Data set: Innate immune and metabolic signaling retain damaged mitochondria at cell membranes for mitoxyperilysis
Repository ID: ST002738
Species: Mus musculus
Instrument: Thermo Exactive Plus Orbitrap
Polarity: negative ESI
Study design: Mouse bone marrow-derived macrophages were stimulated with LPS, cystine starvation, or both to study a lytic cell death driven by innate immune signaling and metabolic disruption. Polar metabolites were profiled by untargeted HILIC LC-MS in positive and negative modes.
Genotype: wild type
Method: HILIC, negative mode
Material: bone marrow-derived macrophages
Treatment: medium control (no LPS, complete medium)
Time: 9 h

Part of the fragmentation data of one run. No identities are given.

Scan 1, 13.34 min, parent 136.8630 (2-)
dominant [> 50 %]: 136.8629 | trace [≤ 4 %]: 59.8609, 93.0345

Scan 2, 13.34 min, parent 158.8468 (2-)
dominant [> 50 %]: 158.8469 | trace [≤ 4 %]: 91.6338, 97.0659, 115.0764

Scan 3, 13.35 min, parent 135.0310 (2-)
dominant [> 50 %]: 135.0314 | major [15–50 %]: 92.0253

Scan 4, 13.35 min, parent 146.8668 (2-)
dominant [> 50 %]: 146.8669 | trace [≤ 4 %]: 85.0293, 88.1976, 123.2198, 129.7180, 144.9543

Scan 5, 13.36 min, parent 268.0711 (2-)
dominant [> 50 %]: 135.0314, 136.0346 | major [15–50 %]: 136.0287

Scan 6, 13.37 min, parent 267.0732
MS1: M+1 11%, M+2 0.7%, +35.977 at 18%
dominant [> 50 %]: 135.0314 | major [15–50 %]: 267.0735

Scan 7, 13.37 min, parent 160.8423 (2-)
dominant [> 50 %]: 160.8423

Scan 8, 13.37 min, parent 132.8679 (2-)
dominant [> 50 %]: 132.8680 | major [15–50 %]: 132.8864

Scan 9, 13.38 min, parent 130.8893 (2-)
dominant [> 50 %]: 130.8894 | trace [≤ 4 %]: 65.6042, 87.0450

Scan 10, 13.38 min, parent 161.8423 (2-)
dominant [> 50 %]: 161.8424 | trace [≤ 4 %]: 119.0365

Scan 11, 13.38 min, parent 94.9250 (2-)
dominant [> 50 %]: 94.9250 | major [15–50 %]: 79.9571 | trace [≤ 4 %]: 66.7099, 72.7468, 76.9697, 77.0948, 80.5180, 91.6329, 91.7500, 92.8776

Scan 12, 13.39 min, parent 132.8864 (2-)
dominant [> 50 %]: 132.8680 | major [15–50 %]: 132.8864

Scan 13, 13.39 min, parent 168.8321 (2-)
dominant [> 50 %]: 168.8325 | trace [≤ 4 %]: 125.0611, 125.0972, 126.9034

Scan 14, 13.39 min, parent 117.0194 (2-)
dominant [> 50 %]: 73.0291 | major [15–50 %]: 117.0194 | minor [4–15 %]: 99.0087

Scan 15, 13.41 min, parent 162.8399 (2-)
dominant [> 50 %]: 162.8392

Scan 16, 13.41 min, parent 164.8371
dominant [> 50 %]: 164.8372

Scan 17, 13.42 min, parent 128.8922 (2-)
dominant [> 50 %]: 128.8923 | trace [≤ 4 %]: 67.8067, 85.0293

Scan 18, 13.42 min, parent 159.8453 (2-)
dominant [> 50 %]: 159.8453 | trace [≤ 4 %]: 61.9878

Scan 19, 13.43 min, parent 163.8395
dominant [> 50 %]: 163.8398

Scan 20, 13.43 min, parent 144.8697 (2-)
dominant [> 50 %]: 144.8698 | minor [4–15 %]: 72.9427, 101.0609 | trace [≤ 4 %]: 74.9398, 83.0500, 87.0086, 91.6330, 121.4070, 129.8704, 160.9696

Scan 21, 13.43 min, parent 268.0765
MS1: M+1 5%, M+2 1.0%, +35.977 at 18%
dominant [> 50 %]: 135.0314, 136.0347 | major [15–50 %]: 136.0287, 268.0773

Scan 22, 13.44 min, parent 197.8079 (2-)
dominant [> 50 %]: 162.8393, 197.8082 | major [15–50 %]: 160.8423 | minor [4–15 %]: 72.9427 | trace [≤ 4 %]: 70.9457, 74.9397, 82.3763, 89.9695

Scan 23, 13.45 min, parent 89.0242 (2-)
dominant [> 50 %]: 89.0243 | trace [≤ 4 %]: 71.0134, 87.0086

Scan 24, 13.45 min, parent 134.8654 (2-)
dominant [> 50 %]: 134.8655 | trace [≤ 4 %]: 92.0253, 108.0204, 126.0310

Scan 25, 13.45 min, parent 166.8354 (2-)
dominant [> 50 %]: 166.8355 | trace [≤ 4 %]: 148.9732

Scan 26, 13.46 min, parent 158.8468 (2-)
dominant [> 50 %]: 158.8469 | trace [≤ 4 %]: 97.0659, 115.0766

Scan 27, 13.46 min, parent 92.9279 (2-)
dominant [> 50 %]: 92.9280 | trace [≤ 4 %]: 51.4439, 52.5499, 61.0674, 86.4838, 96.4253, 109.1817

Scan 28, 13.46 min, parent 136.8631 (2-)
dominant [> 50 %]: 136.8629 | trace [≤ 4 %]: 59.8606, 93.0346

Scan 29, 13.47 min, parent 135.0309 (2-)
dominant [> 50 %]: 135.0314 | major [15–50 %]: 92.0254

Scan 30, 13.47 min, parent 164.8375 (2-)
dominant [> 50 %]: 164.8373

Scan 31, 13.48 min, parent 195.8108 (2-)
dominant [> 50 %]: 160.8423, 195.8112 | minor [4–15 %]: 70.9457, 72.9428 | trace [≤ 4 %]: 87.9725, 89.9695, 154.0625, 158.8470

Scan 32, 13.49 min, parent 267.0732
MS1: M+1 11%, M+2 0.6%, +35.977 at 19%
dominant [> 50 %]: 135.0314 | major [15–50 %]: 267.0735

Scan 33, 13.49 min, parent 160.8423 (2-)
dominant [> 50 %]: 160.8423

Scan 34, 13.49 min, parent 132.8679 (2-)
dominant [> 50 %]: 132.8680 | major [15–50 %]: 132.8864

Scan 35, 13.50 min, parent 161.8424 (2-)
dominant [> 50 %]: 161.8425 | trace [≤ 4 %]: 119.0364

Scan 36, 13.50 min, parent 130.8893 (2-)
dominant [> 50 %]: 130.8894 | trace [≤ 4 %]: 65.6039, 87.0450, 89.0436

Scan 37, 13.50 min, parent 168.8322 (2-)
dominant [> 50 %]: 168.8325 | trace [≤ 4 %]: 125.0971, 126.9037

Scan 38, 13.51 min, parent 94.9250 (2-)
dominant [> 50 %]: 94.9250 | major [15–50 %]: 79.9571 | trace [≤ 4 %]: 53.2101, 63.3098, 76.9696, 80.7013, 81.7859, 90.1772, 102.3295, 106.2253

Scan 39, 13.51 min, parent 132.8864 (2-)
dominant [> 50 %]: 132.8680 | major [15–50 %]: 132.8864

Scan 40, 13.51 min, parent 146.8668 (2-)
dominant [> 50 %]: 146.8669 | trace [≤ 4 %]: 74.9397, 85.0293, 129.0201

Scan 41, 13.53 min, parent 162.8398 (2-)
dominant [> 50 %]: 162.8393

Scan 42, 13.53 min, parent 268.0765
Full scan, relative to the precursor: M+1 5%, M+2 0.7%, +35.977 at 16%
dominant [> 50 %]: 135.0314, 136.0347 | major [15–50 %]: 136.0286, 268.0772

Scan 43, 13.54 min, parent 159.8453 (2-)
dominant [> 50 %]: 159.8453 | trace [≤ 4 %]: 61.9877

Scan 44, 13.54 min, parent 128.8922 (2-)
dominant [> 50 %]: 128.8923 | trace [≤ 4 %]: 67.8085, 85.0293

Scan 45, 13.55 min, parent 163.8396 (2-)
dominant [> 50 %]: 163.8398 | minor [4–15 %]: 164.8368

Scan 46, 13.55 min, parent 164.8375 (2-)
dominant [> 50 %]: 164.8372

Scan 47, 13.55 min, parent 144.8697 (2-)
dominant [> 50 %]: 144.8698 | minor [4–15 %]: 101.0608 | trace [≤ 4 %]: 59.0132, 72.9428, 74.9399, 83.0500, 87.0086, 129.8700

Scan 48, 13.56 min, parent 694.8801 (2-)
dominant [> 50 %]: 290.0879 | major [15–50 %]: 101.0245, 113.0246, 262.0928 | minor [4–15 %]: 100.0403, 202.0726, 877.4662, 880.8934, 1006.6490, 1363.1143

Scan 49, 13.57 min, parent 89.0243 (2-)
dominant [> 50 %]: 89.0243 | trace [≤ 4 %]: 71.0135, 87.0086

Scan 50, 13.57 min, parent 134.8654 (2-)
dominant [> 50 %]: 134.8655 | trace [≤ 4 %]: 92.0254, 108.0204

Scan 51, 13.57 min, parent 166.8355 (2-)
dominant [> 50 %]: 166.8355 | trace [≤ 4 %]: 148.9734

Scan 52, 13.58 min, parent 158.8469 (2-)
dominant [> 50 %]: 158.8469 | trace [≤ 4 %]: 97.0659

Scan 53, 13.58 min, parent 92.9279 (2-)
dominant [> 50 %]: 92.9280 | trace [≤ 4 %]: 51.1757, 56.5035, 63.4108, 65.8049, 68.3467, 83.1118, 107.8753, 113.4926

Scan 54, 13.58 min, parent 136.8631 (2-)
dominant [> 50 %]: 136.8629 | trace [≤ 4 %]: 91.6333, 93.0345

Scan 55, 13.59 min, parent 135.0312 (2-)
dominant [> 50 %]: 135.0313 | major [15–50 %]: 92.0254 | minor [4–15 %]: 108.0204

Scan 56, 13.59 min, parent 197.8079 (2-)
dominant [> 50 %]: 162.8393, 197.8082 | major [15–50 %]: 160.8422 | minor [4–15 %]: 72.9427 | trace [≤ 4 %]: 70.9456, 89.9695

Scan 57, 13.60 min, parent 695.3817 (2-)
dominant [> 50 %]: 290.0882 | major [15–50 %]: 101.0245, 142.0511, 262.0934 | minor [4–15 %]: 113.0246, 126.0563, 143.0354, 536.5039, 741.0778, 1015.0553

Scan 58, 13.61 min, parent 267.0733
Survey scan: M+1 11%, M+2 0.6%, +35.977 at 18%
dominant [> 50 %]: 135.0314 | major [15–50 %]: 267.0735

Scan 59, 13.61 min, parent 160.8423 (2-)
dominant [> 50 %]: 160.8423

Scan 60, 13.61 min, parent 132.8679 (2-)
dominant [> 50 %]: 132.8680 | minor [4–15 %]: 132.8864
